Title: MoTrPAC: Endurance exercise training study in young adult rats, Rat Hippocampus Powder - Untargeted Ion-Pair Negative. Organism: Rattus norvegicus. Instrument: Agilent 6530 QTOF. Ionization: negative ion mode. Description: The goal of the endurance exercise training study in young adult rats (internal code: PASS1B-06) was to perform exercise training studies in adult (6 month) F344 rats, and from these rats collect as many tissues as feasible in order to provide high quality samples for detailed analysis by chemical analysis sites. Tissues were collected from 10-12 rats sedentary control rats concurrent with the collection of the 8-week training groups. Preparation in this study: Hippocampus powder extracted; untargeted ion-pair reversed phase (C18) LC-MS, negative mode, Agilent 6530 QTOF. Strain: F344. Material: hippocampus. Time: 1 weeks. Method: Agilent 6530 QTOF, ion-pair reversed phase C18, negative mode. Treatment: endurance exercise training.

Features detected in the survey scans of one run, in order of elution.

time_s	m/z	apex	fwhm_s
514	472.086	1.3e3	11
514	749.040	1.2e3	13
514	52.929	1.2e3	8
514	126.581	1.1e3	4
514	62.442	1.1e3	5
514	64.100	1.0e3	8
514	76.129	1.0e3	5
514	64.260	9.7e2	7
514	537.083	9.4e2	4
514	820.090	8.5e2	8
514	466.013	8.5e2	11
515	1065.170	3.7e3	12
515	1056.190	3.3e3	7
515	63.455	3.1e3	9
515	1160.141	2.5e3	12
515	1080.139	2.0e3	11
515	64.584	2.0e3	8
515	67.032	1.8e3	9
515	78.961	1.8e3	11
515	65.234	1.7e3	9
515	886.125	1.6e3	9
515	80.387	1.2e3	6
515	63.346	1.1e3	4
515	53.003	1.1e3	7
515	54.653	1.1e3	8
515	65.314	1.0e3	6
515	56.246	1.0e3	7
516	1081.139	3.8e3	6
516	794.060	3.3e3	14
516	1084.649	2.7e3	6
516	526.028	2.7e3	15
516	1087.153	1.7e3	14
516	1097.104	1.6e3	10
516	1092.133	1.5e3	11
516	1164.107	1.3e3	6
516	558.067	1.0e3	4
517	513.037	3.8e3	9
517	432.037	2.7e3	14
517	546.066	2.6e3	5
517	1182.122	2.5e3	8
517	797.104	1.9e3	13
517	942.112	1.3e3	12
517	732.078	1.2e3	5
517	884.283	9.5e2	7
517	690.033	9.4e2	9
517	1074.662	8.5e2	4
518	819.086	2.0e3	15
518	835.057	2.0e3	10
518	608.031	1.7e3	16
518	822.061	1.6e3	8
518	1191.104	1.5e3	6
518	814.078	1.4e3	16
518	507.020	1.2e3	17
518	1102.117	1.1e3	4
518	1198.097	9.4e2	4
518	926.333	9.2e2	15
519	1163.107	3.3e3	10
519	532.045	3.2e3	11
519	1106.129	3.0e3	7
519	516.011	2.9e3	11
519	1011.310	2.4e3	11
519	1185.091	2.1e3	7
519	816.047	2.1e3	11
519	535.020	1.9e3	10
519	586.047	1.2e3	17
519	529.003	1.2e3	7
519	901.029	1.1e3	8
519	710.118	9.5e2	16
519	614.051	9.4e2	12
519	560.079	9.4e2	6
519	358.198	8.7e2	5
520	885.056	3.4e3	12
520	970.033	1.6e3	9
520	611.004	1.2e3	6
520	537.997	9.1e2	9
520	617.021	8.8e2	10
520	1055.011	8.6e2	10
522	600.989	1.4e3	15
524	1051.946	3.1e3	8
524	957.971	2.4e3	5
524	1041.043	2.2e3	5
524	130.945	1.7e3	10
524	1062.021	1.5e3	5
524	1037.930	1.1e3	7
524	805.984	9.8e2	5
524	1096.287	9.5e2	17
524	1115.989	9.2e2	7
524	306.076	8.8e2	9
525	731.092	1.2e3	5
526	506.156	2.2e3	5
526	614.045	1.3e3	14
527	463.011	8.7e2	18
528	161.913	9.7e2	9
528	587.006	8.5e2	9
529	143.991	9.2e2	11
531	505.002	9.9e2	7
536	682.183	8.6e2	6
537	61.989	3.5e3	13
537	675.107	2.1e3	5
537	328.045	1.8e3	5
537	413.023	9.6e2	4
538	1002.169	4.0e3	4
538	677.090	2.5e3	3
538	528.139	1.6e3	4
538	59.015	1.1e3	13
539	306.077	4.0e3	7
539	942.199	2.2e3	4
539	671.077	2.0e3	6
539	984.158	1.8e3	4
539	740.085	1.5e3	7
539	1118.308	1.2e3	5
539	996.172	1.1e3	9
540	844.357	2.3e3	11
540	1091.251	1.6e3	10
540	802.311	1.4e3	5
540	713.069	1.1e3	13
540	1101.743	1.1e3	10
540	593.135	1.0e3	5
540	871.173	9.0e2	11
541	669.061	1.9e3	12
541	929.209	1.2e3	8
542	63.163	1.8e3	5
542	482.102	1.1e3	7
543	917.222	2.3e3	4
543	948.171	1.3e3	6
543	928.216	1.2e3	8
544	667.066	2.7e3	13
544	261.074	2.6e3	8
544	1090.754	1.3e3	10
545	712.072	2.5e3	12
545	247.058	1.7e3	5
545	917.726	1.2e3	7
545	275.089	1.1e3	6
545	939.203	8.9e2	12
546	773.198	2.8e3	7
546	636.129	2.2e3	11
546	974.204	1.4e3	15
546	1007.241	1.4e3	7
546	661.128	1.4e3	6
546	1188.256	1.3e3	6
546	881.192	1.2e3	6
547	731.103	1.5e3	14
547	1166.273	1.2e3	6
547	756.053	8.8e2	9
548	952.222	1.0e3	8
548	1029.220	9.0e2	5
549	485.102	3.6e3	7
549	1097.252	1.6e3	4
549	903.172	1.0e3	8
549	1119.234	1.0e3	5
550	320.063	2.1e3	6
550	397.037	1.4e3	8
550	733.047	9.2e2	13
550	970.175	9.0e2	9
551	117.019	2.9e3	7
551	1148.220	1.3e3	4
552	279.010	1.7e3	5
552	1170.205	1.3e3	5
552	564.065	8.8e2	7
553	1055.196	2.6e3	5
553	1033.216	1.8e3	5
553	304.062	1.3e3	9
553	860.128	1.1e3	4
554	866.145	3.1e3	7
554	888.123	1.6e3	6
554	1077.180	1.5e3	6
554	769.087	1.3e3	5
554	557.093	1.2e3	6
555	404.149	1.2e3	6
556	824.178	3.8e3	5
556	1057.196	2.0e3	5
556	718.146	1.0e3	8
556	130.945	1.0e3	5
556	1079.175	1.0e3	5
557	61.990	3.0e3	7
557	720.099	2.6e3	6
557	717.124	1.9e3	4
557	236.024	1.8e3	6
557	711.102	1.5e3	5
557	714.087	1.4e3	5
557	953.119	1.3e3	4
557	805.075	1.0e3	5
558	798.066	2.7e3	5
558	711.031	2.6e3	5
558	783.095	1.9e3	7
558	322.045	1.7e3	6
558	982.180	1.4e3	5
558	820.048	1.3e3	5
558	796.013	1.0e3	10
559	689.048	3.8e3	6
559	672.008	3.6e3	4
559	669.034	2.0e3	4
559	973.118	1.3e3	5
559	663.015	9.3e2	4
560	1177.197	2.8e3	8
560	713.036	2.5e3	5
560	1197.051	1.7e3	6
560	650.028	1.5e3	6
560	934.093	1.4e3	7
560	951.131	1.2e3	7
